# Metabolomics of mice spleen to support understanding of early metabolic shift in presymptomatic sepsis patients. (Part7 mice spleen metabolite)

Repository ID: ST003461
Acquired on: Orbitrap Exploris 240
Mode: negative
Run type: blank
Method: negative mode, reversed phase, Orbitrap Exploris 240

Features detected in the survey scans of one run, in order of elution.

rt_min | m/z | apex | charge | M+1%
13.13 | 328.891 | 4.1e4 | - | -
13.13 | 624.755 | 4.1e4 | - | -
13.13 | 208.977 | 3.7e4 | - | -
13.13 | 348.839 | 3.4e4 | - | -
13.13 | 261.881 | 3.3e4 | - | -
13.14 | 154.974 | 4.4e4 | - | -
13.14 | 507.876 | 4.0e4 | - | -
13.14 | 101.981 | 3.8e4 | - | -
13.14 | 522.777 | 3.6e4 | - | -
13.14 | 157.863 | 3.5e4 | - | -
13.14 | 132.923 | 3.5e4 | - | -
13.14 | 483.793 | 3.2e4 | - | -
13.14 | 319.890 | 2.7e4 | - | -
13.15 | 481.793 | 3.1e4 | - | -
13.15 | 498.850 | 2.8e4 | - | -
13.17 | 250.884 | 4.4e4 | - | -
13.17 | 468.816 | 4.2e4 | - | -
13.17 | 617.768 | 3.8e4 | - | -
13.17 | 173.876 | 3.5e4 | - | -
13.18 | 102.934 | 7.3e4 | - | -
13.18 | 186.934 | 2.8e4 | - | -
13.18 | 187.873 | 2.7e4 | - | -
13.18 | 407.879 | 2.7e4 | - | -
13.18 | 130.984 | 2.5e4 | - | -
13.18 | 152.978 | 2.2e4 | - | -
13.19 | 426.829 | 3.6e4 | - | -
13.19 | 450.843 | 3.4e4 | - | -
13.19 | 221.843 | 3.3e4 | - | -
13.19 | 177.952 | 2.7e4 | - | -
13.19 | 538.826 | 2.6e4 | - | -
13.20 | 175.962 | 4.8e4 | - | -
13.20 | 414.851 | 3.8e4 | - | -
13.20 | 290.890 | 3.6e4 | - | -
13.20 | 482.811 | 3.3e4 | - | -
13.20 | 171.947 | 3.3e4 | - | -
13.21 | 204.897 | 3.5e4 | - | -
13.21 | 284.878 | 3.5e4 | - | -
13.21 | 525.773 | 3.2e4 | - | -
13.21 | 477.778 | 2.9e4 | - | -
13.21 | 181.908 | 2.8e4 | - | -
13.21 | 217.859 | 2.7e4 | - | -
13.22 | 539.824 | 3.8e4 | - | -
13.22 | 166.994 | 3.5e4 | - | -
13.23 | 174.952 | 2.3e4 | - | -
13.24 | 260.902 | 3.6e4 | - | -
13.24 | 141.936 | 3.0e4 | - | -
13.24 | 553.875 | 2.8e4 | - | -
13.24 | 130.940 | 2.6e4 | - | -
13.25 | 162.934 | 3.7e4 | - | -
13.25 | 236.920 | 2.6e4 | - | -
13.25 | 488.808 | 2.6e4 | - | -
13.26 | 83.931 | 3.9e4 | - | -
13.26 | 259.872 | 3.4e4 | - | -
13.26 | 256.868 | 3.1e4 | - | -
13.26 | 202.929 | 2.8e4 | - | -
13.26 | 195.855 | 2.7e4 | - | -
13.28 | 119.033 | 2.6e4 | - | -
13.28 | 181.977 | 2.5e4 | - | -
13.28 | 324.846 | 2.3e4 | - | -
13.29 | 748.723 | 3.2e4 | - | -
13.29 | 398.887 | 3.1e4 | - | -
13.29 | 321.872 | 3.1e4 | - | -
13.30 | 327.906 | 3.8e4 | - | -
13.30 | 722.793 | 3.5e4 | - | -
13.30 | 756.741 | 3.5e4 | - | -
13.30 | 146.884 | 3.2e4 | - | -
13.30 | 319.889 | 3.1e4 | - | -
13.31 | 175.961 | 4.8e4 | - | -
13.31 | 191.946 | 3.1e4 | - | -
13.31 | 384.874 | 2.7e4 | - | -
13.32 | 176.949 | 3.5e4 | - | -
13.32 | 357.922 | 3.5e4 | - | -
13.32 | 481.792 | 3.2e4 | - | -
13.33 | 102.934 | 7.9e4 | - | -
13.33 | 519.779 | 3.7e4 | - | -
13.33 | 191.843 | 3.1e4 | - | -
13.33 | 199.894 | 2.2e4 | - | -
13.34 | 193.839 | 4.3e4 | - | -
13.34 | 597.790 | 3.9e4 | - | -
13.34 | 541.824 | 3.5e4 | - | -
13.34 | 539.826 | 3.0e4 | - | -
13.34 | 402.851 | 2.5e4 | - | -
13.35 | 288.936 | 4.6e4 | - | -
13.35 | 228.897 | 4.1e4 | - | -
13.35 | 517.779 | 3.8e4 | - | -
13.35 | 131.944 | 3.4e4 | - | -
13.35 | 579.811 | 3.2e4 | - | -
13.35 | 178.904 | 3.1e4 | - | -
13.35 | 367.877 | 2.7e4 | - | -
13.35 | 388.890 | 2.4e4 | - | -
13.36 | 557.871 | 4.2e4 | - | -
13.36 | 483.792 | 2.8e4 | - | -
13.36 | 244.884 | 2.7e4 | - | -
13.36 | 790.696 | 2.6e4 | - | -
13.37 | 672.780 | 5.1e4 | - | -
13.37 | 325.907 | 4.5e4 | - | -
13.37 | 328.891 | 3.5e4 | - | -
13.37 | 618.735 | 2.7e4 | - | -
13.38 | 330.899 | 3.6e4 | - | -
13.38 | 450.843 | 3.5e4 | - | -
13.38 | 299.824 | 3.3e4 | - | -
13.38 | 305.870 | 3.3e4 | - | -
13.38 | 535.807 | 3.1e4 | - | -
13.38 | 598.779 | 3.1e4 | - | -
13.38 | 134.875 | 2.8e4 | - | -
13.40 | 468.816 | 4.1e4 | - | -
13.40 | 418.845 | 3.1e4 | - | -
13.40 | 561.865 | 3.0e4 | - | -
13.40 | 404.954 | 2.7e4 | - | -
13.40 | 187.873 | 2.7e4 | - | -
13.40 | 690.695 | 2.6e4 | - | -
13.41 | 462.878 | 7.7e4 | - | -
13.41 | 591.762 | 3.3e4 | - | -
13.41 | 403.850 | 3.2e4 | - | -
13.41 | 327.906 | 3.2e4 | - | -
13.41 | 394.818 | 3.2e4 | - | -
13.41 | 466.796 | 3.1e4 | - | -
13.42 | 262.858 | 3.1e4 | - | -
13.42 | 292.883 | 2.7e4 | - | -
13.42 | 189.940 | 2.2e4 | - | -
13.43 | 83.931 | 5.3e4 | - | -
13.43 | 127.942 | 4.2e4 | - | -
13.43 | 165.894 | 3.9e4 | - | -
13.43 | 174.951 | 3.2e4 | - | -
13.43 | 527.808 | 3.0e4 | - | -
13.43 | 237.959 | 3.0e4 | - | -
13.43 | 199.851 | 2.8e4 | - | -
13.43 | 130.939 | 2.4e4 | - | -
13.44 | 212.921 | 5.2e4 | - | -
13.44 | 142.929 | 4.0e4 | - | -
13.44 | 544.819 | 3.7e4 | - | -
13.44 | 124.891 | 3.2e4 | - | -
13.44 | 284.878 | 3.0e4 | - | -
13.44 | 186.853 | 2.8e4 | - | -
13.44 | 134.988 | 2.6e4 | - | -
13.44 | 128.871 | 2.5e4 | - | -
13.45 | 488.779 | 4.1e4 | - | -
13.45 | 522.776 | 3.3e4 | - | -
13.45 | 344.864 | 3.0e4 | - | -
13.46 | 102.934 | 7.1e4 | - | -
13.46 | 184.890 | 3.7e4 | - | -
13.46 | 455.787 | 3.6e4 | - | -
13.46 | 617.768 | 3.0e4 | - | -
13.48 | 318.798 | 3.5e4 | - | -
13.48 | 228.897 | 2.4e4 | - | -
13.48 | 533.807 | 2.4e4 | - | -
13.50 | 679.705 | 4.7e4 | - | -
13.50 | 541.824 | 3.5e4 | - | -
13.50 | 231.871 | 3.5e4 | - | -
13.50 | 238.858 | 3.4e4 | - | -
13.50 | 204.974 | 3.1e4 | - | -
13.50 | 493.819 | 3.0e4 | - | -
13.50 | 211.925 | 2.7e4 | - | -
13.51 | 451.808 | 4.5e4 | - | -
13.51 | 393.894 | 4.3e4 | - | -
13.51 | 790.696 | 4.2e4 | - | -
13.51 | 100.953 | 3.4e4 | - | -
13.51 | 582.881 | 3.1e4 | - | -
13.51 | 290.890 | 3.0e4 | - | -
13.51 | 206.979 | 2.9e4 | - | -
13.51 | 488.808 | 2.6e4 | - | -
13.52 | 384.874 | 4.5e4 | - | -
13.52 | 162.934 | 4.2e4 | - | -
13.52 | 350.858 | 4.1e4 | - | -
13.52 | 452.923 | 4.0e4 | - | -
13.52 | 731.720 | 3.7e4 | - | -
13.52 | 766.695 | 3.6e4 | - | -
13.52 | 324.846 | 3.4e4 | - | -
13.52 | 179.903 | 2.9e4 | - | -
13.52 | 678.796 | 2.6e4 | - | -
13.53 | 134.988 | 3.3e4 | - | -
13.53 | 324.908 | 3.1e4 | - | -
13.53 | 756.740 | 3.1e4 | - | -
13.53 | 480.793 | 2.8e4 | - | -
13.53 | 740.767 | 2.7e4 | - | -
13.53 | 405.849 | 2.4e4 | - | -
13.54 | 191.946 | 3.0e4 | - | -
13.54 | 728.811 | 2.8e4 | - | -
13.54 | 335.881 | 2.5e4 | - | -
13.55 | 507.876 | 3.5e4 | - | -
13.55 | 402.851 | 2.9e4 | - | -
13.55 | 186.934 | 2.8e4 | - | -
13.56 | 314.848 | 3.7e4 | - | -
13.56 | 156.895 | 3.5e4 | - | -
13.56 | 539.825 | 3.3e4 | - | -
13.56 | 318.873 | 3.0e4 | - | -
13.56 | 744.784 | 2.5e4 | - | -
13.57 | 132.923 | 4.3e4 | - | -
13.57 | 297.925 | 4.1e4 | - | -
13.57 | 519.778 | 3.6e4 | - | -
13.57 | 220.945 | 2.8e4 | - | -
13.57 | 251.915 | 2.5e4 | - | -
13.58 | 172.894 | 4.0e4 | - | -
13.59 | 102.934 | 8.7e4 | - | -
13.59 | 407.879 | 3.7e4 | - | -
13.59 | 437.814 | 3.4e4 | - | -
13.59 | 526.774 | 2.3e4 | - | -
13.61 | 131.944 | 4.4e4 | - | -
13.61 | 209.919 | 4.3e4 | - | -
13.61 | 284.878 | 3.9e4 | - | -
13.61 | 147.935 | 3.4e4 | - | -
13.61 | 165.894 | 3.0e4 | - | -
13.61 | 114.949 | 2.8e4 | - | -
13.62 | 464.163 | 4.0e4 | - | -
13.62 | 305.870 | 3.9e4 | - | -
13.62 | 350.858 | 3.2e4 | - | -
13.62 | 217.859 | 3.1e4 | - | -
13.62 | 117.000 | 2.9e4 | - | -
13.62 | 152.978 | 2.8e4 | - | -
13.63 | 224.909 | 4.6e4 | - | -
13.63 | 342.825 | 3.2e4 | - | -
13.63 | 466.795 | 3.0e4 | - | -
13.64 | 146.884 | 3.3e4 | - | -
13.64 | 722.793 | 3.3e4 | - | -
13.64 | 244.884 | 3.2e4 | - | -
13.64 | 455.787 | 3.1e4 | - | -
13.64 | 398.887 | 3.0e4 | - | -
13.64 | 147.942 | 3.0e4 | - | -
13.64 | 482.811 | 2.9e4 | - | -
13.64 | 314.849 | 2.7e4 | - | -
13.64 | 292.883 | 2.6e4 | - | -
13.65 | 274.960 | 5.3e4 | - | -
13.65 | 860.678 | 4.1e4 | - | -
13.65 | 147.939 | 3.9e4 | - | -
13.65 | 327.906 | 3.3e4 | - | -
13.65 | 204.974 | 2.9e4 | - | -
13.65 | 131.935 | 2.5e4 | - | -
13.66 | 669.749 | 5.2e4 | - | -
13.66 | 538.801 | 3.9e4 | - | -
13.66 | 766.695 | 3.2e4 | - | -
13.66 | 561.866 | 2.7e4 | - | -
13.66 | 189.940 | 2.7e4 | - | -
13.66 | 141.936 | 2.6e4 | - | -
13.66 | 221.843 | 2.4e4 | - | -
13.67 | 199.887 | 5.1e4 | - | -
13.67 | 206.855 | 3.9e4 | - | -
13.67 | 218.952 | 3.5e4 | - | -
13.67 | 89.941 | 3.4e4 | - | -
13.67 | 500.784 | 3.3e4 | - | -
13.67 | 187.947 | 2.8e4 | - | -
13.67 | 388.890 | 2.7e4 | - | -
13.68 | 102.934 | 8.2e4 | - | -
13.68 | 672.780 | 4.5e4 | - | -
13.68 | 187.889 | 4.3e4 | - | -
13.68 | 157.863 | 3.1e4 | - | -
13.69 | 748.724 | 4.0e4 | - | -
13.69 | 654.720 | 3.5e4 | - | -
13.69 | 535.807 | 3.3e4 | - | -
13.69 | 157.881 | 3.2e4 | - | -
13.69 | 343.893 | 2.8e4 | - | -
13.70 | 340.203 | 3.3e4 | - | -
13.70 | 306.908 | 3.2e4 | - | -
13.70 | 290.890 | 3.2e4 | - | -
13.70 | 527.808 | 3.0e4 | - | -
13.70 | 236.920 | 2.7e4 | - | -
13.71 | 186.934 | 4.2e4 | - | -
13.71 | 154.974 | 3.8e4 | - | -
13.71 | 550.800 | 3.6e4 | - | -
13.73 | 417.849 | 4.3e4 | - | -
13.73 | 678.796 | 3.3e4 | - | -
13.73 | 641.777 | 3.3e4 | - | -
13.73 | 105.017 | 2.8e4 | - | -
13.73 | 172.830 | 2.2e4 | - | -
13.74 | 101.981 | 3.4e4 | - | -
13.74 | 238.858 | 3.1e4 | - | -
13.75 | 403.850 | 4.3e4 | - | -
13.75 | 778.711 | 3.5e4 | - | -
13.75 | 328.891 | 3.4e4 | - | -
13.75 | 191.946 | 2.9e4 | - | -
13.75 | 248.922 | 2.9e4 | - | -
13.76 | 175.962 | 6.1e4 | - | -
13.76 | 285.853 | 4.2e4 | - | -
13.76 | 342.854 | 4.0e4 | - | -
13.76 | 146.884 | 3.9e4 | - | -
13.76 | 142.929 | 3.8e4 | - | -
13.76 | 553.876 | 3.4e4 | - | -
13.76 | 744.785 | 3.1e4 | - | -
13.76 | 538.826 | 2.8e4 | - | -
13.76 | 130.984 | 2.4e4 | - | -
13.77 | 582.881 | 3.3e4 | - | -
13.77 | 171.947 | 3.2e4 | - | -
13.77 | 259.872 | 3.2e4 | - | -
13.77 | 450.842 | 3.1e4 | - | -
13.77 | 202.929 | 3.0e4 | - | -
13.77 | 342.825 | 2.8e4 | - | -
13.77 | 119.033 | 2.6e4 | - | -
13.78 | 216.870 | 3.9e4 | - | -
13.78 | 397.138 | 2.6e4 | - | -
13.78 | 275.879 | 2.2e4 | - | -
13.79 | 102.934 | 8.1e4 | - | -
13.79 | 414.851 | 4.1e4 | - | -
13.79 | 134.988 | 3.2e4 | - | -
13.79 | 766.694 | 2.8e4 | - | -
13.79 | 498.850 | 2.5e4 | - | -
13.80 | 488.778 | 3.5e4 | - | -
13.80 | 748.725 | 3.2e4 | - | -
13.80 | 557.814 | 3.2e4 | - | -
13.80 | 539.826 | 3.1e4 | - | -
13.80 | 330.827 | 3.0e4 | - | -
13.80 | 177.952 | 2.9e4 | - | -
13.81 | 155.897 | 4.4e4 | - | -
13.81 | 468.816 | 3.6e4 | - | -
13.81 | 464.164 | 3.3e4 | - | -
13.81 | 333.865 | 3.2e4 | - | -
13.81 | 617.767 | 3.1e4 | - | -
13.81 | 156.895 | 2.9e4 | - | -
13.81 | 591.762 | 2.6e4 | - | -
13.82 | 256.921 | 4.5e4 | - | -
13.82 | 556.720 | 4.5e4 | - | -
13.82 | 365.884 | 3.6e4 | - | -
13.82 | 123.911 | 3.6e4 | - | -
13.82 | 246.908 | 3.3e4 | - | -
13.82 | 187.936 | 3.0e4 | - | -
13.84 | 390.873 | 4.8e4 | - | -
13.84 | 309.857 | 4.5e4 | - | -
13.84 | 193.839 | 3.0e4 | - | -
13.85 | 285.853 | 3.3e4 | - | -
13.85 | 394.817 | 2.6e4 | - | -
13.85 | 482.811 | 2.4e4 | - | -
13.86 | 367.877 | 4.0e4 | - | -
13.86 | 860.678 | 3.4e4 | - | -
13.86 | 790.696 | 3.2e4 | - | -
13.86 | 608.736 | 3.0e4 | - | -
13.86 | 541.823 | 2.9e4 | - | -
13.87 | 624.707 | 4.2e4 | - | -
13.87 | 172.894 | 4.1e4 | - | -
13.87 | 221.843 | 2.9e4 | - | -
13.87 | 324.908 | 2.7e4 | - | -
13.87 | 236.920 | 2.5e4 | - | -
13.88 | 102.933 | 6.1e4 | - | -
13.88 | 212.921 | 5.5e4 | - | -
13.88 | 184.890 | 3.7e4 | - | -
13.88 | 522.777 | 3.1e4 | - | -
13.89 | 104.929 | 4.2e4 | - | -
13.89 | 398.887 | 4.2e4 | - | -
13.89 | 483.792 | 3.4e4 | - | -
13.89 | 454.135 | 3.4e4 | - | -
13.89 | 262.858 | 2.8e4 | - | -
13.90 | 402.851 | 3.0e4 | - | -
13.90 | 553.876 | 2.7e4 | - | -
13.90 | 418.846 | 2.7e4 | - | -
13.90 | 203.074 | 2.4e4 | - | -
13.91 | 176.949 | 3.5e4 | - | -
13.91 | 290.890 | 2.9e4 | - | -
13.92 | 318.798 | 4.4e4 | - | -
13.92 | 498.851 | 3.7e4 | - | -
13.92 | 146.884 | 3.4e4 | - | -
13.92 | 214.880 | 3.3e4 | - | -
13.92 | 480.793 | 3.0e4 | - | -
13.92 | 455.787 | 2.9e4 | - | -
13.92 | 432.182 | 2.7e4 | - | -
13.93 | 102.934 | 8.2e4 | - | -
13.93 | 312.837 | 6.5e4 | - | -
13.93 | 127.942 | 5.6e4 | - | -
13.93 | 271.874 | 5.1e4 | - | -
13.93 | 346.864 | 5.1e4 | - | -
13.93 | 284.878 | 3.4e4 | - | -
13.93 | 131.944 | 3.3e4 | - | -
13.93 | 397.139 | 3.1e4 | - | -
13.93 | 174.952 | 2.9e4 | - | -
13.93 | 516.823 | 2.8e4 | - | -
13.93 | 495.792 | 2.6e4 | - | -
13.95 | 224.909 | 5.0e4 | - | -
13.95 | 463.891 | 3.4e4 | - | -
13.95 | 157.863 | 2.9e4 | - | -
13.95 | 494.816 | 2.8e4 | - | -
13.96 | 166.994 | 4.3e4 | - | -
13.96 | 477.778 | 3.7e4 | - | -
13.96 | 260.902 | 3.0e4 | - | -
13.97 | 204.018 | 4.6e4 | - | -
13.97 | 544.818 | 4.2e4 | - | -
13.97 | 168.836 | 4.0e4 | - | -
13.97 | 251.915 | 3.6e4 | - | -
13.97 | 319.890 | 3.5e4 | - | -
13.97 | 330.899 | 3.2e4 | - | -
13.97 | 527.808 | 3.1e4 | - | -
13.97 | 533.807 | 2.7e4 | - | -
13.97 | 327.906 | 2.5e4 | - | -
13.98 | 669.750 | 4.0e4 | - | -
13.98 | 134.988 | 3.4e4 | - | -
13.98 | 256.921 | 3.1e4 | - | -
13.98 | 667.705 | 2.6e4 | - | -
13.98 | 363.883 | 2.6e4 | - | -
13.98 | 388.890 | 2.5e4 | - | -
13.99 | 123.911 | 3.9e4 | - | -
13.99 | 483.792 | 3.7e4 | - | -
14.00 | 147.939 | 3.8e4 | - | -
14.01 | 289.895 | 4.4e4 | - | -
14.01 | 147.942 | 3.9e4 | - | -
14.01 | 306.908 | 3.7e4 | - | -
14.01 | 172.830 | 3.4e4 | - | -
14.01 | 256.867 | 3.3e4 | - | -
14.02 | 218.952 | 3.7e4 | - | -
14.02 | 318.891 | 3.7e4 | - | -
14.02 | 186.934 | 2.7e4 | - | -
14.02 | 228.897 | 2.5e4 | - | -
14.03 | 102.933 | 8.1e4 | - | -
14.03 | 372.901 | 4.3e4 | - | -
14.03 | 606.735 | 3.1e4 | - | -
14.03 | 117.000 | 3.1e4 | - | -
